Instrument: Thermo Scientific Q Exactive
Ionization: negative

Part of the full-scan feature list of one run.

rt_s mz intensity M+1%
897 466.953 9.8e4 -
897 168.066 9.7e4 -
897 364.060 5.7e4 -
897 568.985 4.9e4 -
898 504.970 3.1e5 -
898 508.963 2.5e5 -
898 343.001 2.3e5 -
898 247.984 2.1e5 -
898 587.475 1.9e5 -
898 576.972 1.8e5 -
898 183.013 1.8e5 -
898 212.090 1.5e5 -
898 86.025 1.3e5 -
898 635.962 1.3e5 -
898 113.993 1.2e5 -
898 125.993 5.4e4 -
899 329.987 3.2e5 -
899 672.970 3.2e5 -
899 731.012 3.2e5 -
899 82.003 2.1e5 -
899 331.000 1.8e5 -
899 802.952 1.8e5 -
899 140.009 1.7e5 -
899 729.974 1.7e5 -
899 884.955 1.6e5 -
899 836.976 1.2e5 -
899 938.945 1.2e5 -
899 99.037 1.2e5 -
901 545.972 4.3e5 -
901 885.963 3.3e5 -
901 635.991 3.2e5 -
901 511.025 2.2e5 -
901 425.004 2.1e5 -
901 352.213 2.0e5 -
901 874.484 1.9e5 -
901 141.124 1.8e5 -
901 534.993 1.7e5 -
901 345.220 1.6e5 -
901 203.032 1.6e5 -
901 647.971 1.5e5 -
901 688.973 1.4e5 -
901 918.977 1.2e5 -
901 222.981 7.7e4 -
901 446.063 7.5e4 -
901 774.940 7.2e4 -
901 396.971 5.3e4 -
901 813.015 2.6e5 -
901 565.968 2.2e5 -
901 606.970 2.1e5 -
901 375.179 1.9e5 -
901 104.035 1.6e5 -
901 263.149 1.5e5 -
901 636.017 1.4e5 -
901 897.945 7.9e4 -
901 374.013 7.3e4 -
901 599.957 7.3e4 -
901 507.007 7.2e4 -
901 181.087 7.1e4 -
901 389.005 6.7e4 -
901 758.966 6.5e4 -
901 966.958 6.0e4 -
902 722.460 6.3e4 -
902 344.810 1.5e5 -
902 97.026 6.0e4 -
903 710.480 3.4e5 56
903 740.978 3.0e5 -
903 904.983 2.3e5 -
903 494.994 2.0e5 -
903 845.464 1.8e5 -
903 595.491 1.7e5 -
903 404.998 1.6e5 -
903 546.473 1.3e5 -
903 803.961 3.2e5 -
903 676.993 2.7e5 -
903 181.086 1.3e5 -
903 639.956 6.9e4 -
904 554.489 1.6e5 -
904 511.017 6.8e4 -
904 427.299 5.3e4 -
905 118.969 3.5e5 -
905 201.020 2.5e5 -
905 967.966 2.3e5 -
905 198.975 1.6e5 -
905 674.980 1.3e5 -
905 292.003 4.9e4 -
905 512.986 3.2e5 -
905 874.485 2.2e5 -
905 113.993 1.4e5 -
905 129.092 1.1e5 -
905 140.943 1.1e5 -
905 183.069 6.2e4 -
906 833.484 2.9e5 -
906 140.985 2.4e5 -
906 717.017 2.0e5 -
906 699.501 1.3e5 -
906 728.522 6.0e4 -
906 787.987 5.5e4 -
906 140.982 1.9e5 -
907 554.015 2.5e5 -
907 140.008 1.8e5 -
907 623.982 1.6e5 -
907 740.503 1.5e5 -
907 804.463 6.8e4 -
907 227.004 6.5e4 -
907 904.508 5.7e4 -
907 690.992 5.3e4 -
907 582.980 4.5e4 -
908 101.061 2.1e5 -
908 942.996 1.7e5 -
908 282.975 5.9e4 -
909 265.016 2.0e5 -
909 538.019 7.0e4 -
909 222.971 5.4e4 -
910 669.478 4.0e5 45
910 822.981 3.6e5 -
910 751.481 3.5e5 -
910 915.486 2.5e5 -
910 140.798 2.2e5 -
910 676.993 2.2e5 -
910 329.988 1.9e5 -
910 851.527 1.8e5 -
910 997.488 1.2e5 -
910 608.990 8.6e4 -
910 669.001 5.1e4 -
910 534.493 3.8e5 38
910 860.994 3.6e5 -
910 863.005 2.6e5 -
910 140.995 2.2e5 -
910 141.051 2.0e5 -
910 292.011 1.8e5 -
910 456.017 1.4e5 -
910 352.212 8.6e4 -
910 140.838 8.6e4 -
910 125.993 5.6e4 -
911 224.999 1.7e5 -
911 223.916 1.3e5 -
911 456.008 6.4e4 -
911 968.467 6.0e4 -
911 563.012 3.8e5 -
911 741.004 3.8e5 -
911 955.986 3.2e5 -
911 82.002 1.5e5 -
911 209.999 1.4e5 -
911 123.048 1.3e5 -
911 140.009 1.3e5 -
911 387.113 1.2e5 -
911 203.032 7.8e4 -
912 141.041 4.6e5 -
912 744.012 2.1e5 -
912 701.022 1.8e5 -
912 792.984 8.4e4 -
912 364.979 8.0e4 -
912 471.008 2.7e5 -
912 140.971 1.1e5 -
912 845.463 8.3e4 -
913 362.981 3.2e5 -
913 837.996 2.1e5 -
913 141.048 1.9e5 -
913 800.049 1.7e5 -
913 344.812 1.6e5 -
913 345.221 1.3e5 -
913 605.016 9.3e4 -
914 674.538 3.0e5 -
914 444.984 2.8e5 -
914 82.003 2.6e5 -
914 472.003 2.6e5 -
914 867.016 2.1e5 -
914 927.466 1.7e5 -
914 833.985 1.7e5 -
914 470.357 8.3e4 -
914 763.964 7.6e4 -
914 265.074 6.9e4 -
914 97.026 6.2e4 -
914 278.986 5.5e4 -
914 945.008 2.4e5 -
914 721.959 7.9e4 -
915 628.477 2.9e5 -
915 260.998 2.6e5 -
915 728.523 1.3e5 -
915 880.548 6.1e4 -
915 755.993 2.4e5 -
915 118.051 8.8e4 -
916 792.483 2.7e5 -
916 662.010 2.5e5 -
916 149.055 2.3e5 -
916 967.966 2.1e5 -
916 839.545 1.8e5 -
916 783.026 7.7e4 -
916 616.997 3.0e5 -
916 157.011 2.7e5 -
916 636.492 1.9e5 -
916 129.092 5.0e4 -
917 757.042 3.4e5 -
917 927.968 2.1e5 -
917 374.013 1.6e5 -
917 292.003 1.4e5 -
917 141.196 1.3e5 -
917 224.130 1.1e5 -
917 735.006 9.5e4 -
917 550.614 3.9e5 -
